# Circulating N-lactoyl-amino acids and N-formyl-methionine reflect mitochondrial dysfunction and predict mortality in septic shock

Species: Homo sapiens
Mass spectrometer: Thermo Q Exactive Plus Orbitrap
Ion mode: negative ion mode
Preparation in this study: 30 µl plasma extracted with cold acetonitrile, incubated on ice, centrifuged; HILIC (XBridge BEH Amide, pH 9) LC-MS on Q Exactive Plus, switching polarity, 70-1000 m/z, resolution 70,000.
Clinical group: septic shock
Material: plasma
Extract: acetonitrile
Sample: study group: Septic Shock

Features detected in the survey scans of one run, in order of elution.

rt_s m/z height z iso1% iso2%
87 269.212 9.3e5 1 19 -
87 268.081 8.9e5 - - -
87 225.060 7.2e5 - - -
87 144.045 5.2e5 - - -
87 419.208 4.5e5 - - -
87 255.244 4.2e5 - - -
87 112.986 4.2e5 - - -
87 207.066 3.9e5 - - -
87 431.317 3.9e5 - - -
87 319.228 3.6e5 - - -
87 222.158 2.8e5 - - -
87 253.065 2.1e5 - - -
87 311.096 1.7e5 - - -
87 324.255 1.0e5 - - -
88 267.197 9.4e5 - - -
88 142.051 7.9e5 - - -
88 225.070 4.2e5 - - -
88 329.176 4.2e5 - - -
88 892.608 4.2e5 1 52 25
88 224.804 3.4e5 - - -
88 248.098 2.9e5 - - -
88 291.197 2.3e5 - - -
88 226.801 2.3e5 - - -
88 219.139 2.2e5 - - -
88 359.186 1.8e5 - - -
90 254.073 8.6e5 2 22 -
90 866.590 7.4e5 1 46 -
90 331.192 4.0e5 1 21 -
90 423.240 3.5e5 1 39 -
90 149.134 3.3e5 - - -
90 309.171 2.3e5 - - -
90 265.181 2.0e5 - - -
90 847.561 1.2e5 - - -
90 851.594 1.1e5 - - -
90 361.203 9.3e4 - - -
91 260.023 7.5e5 - - -
91 236.106 6.8e5 1 15 -
91 121.066 4.3e5 - - -
91 93.035 3.2e5 - - -
91 823.561 3.0e5 1 42 -
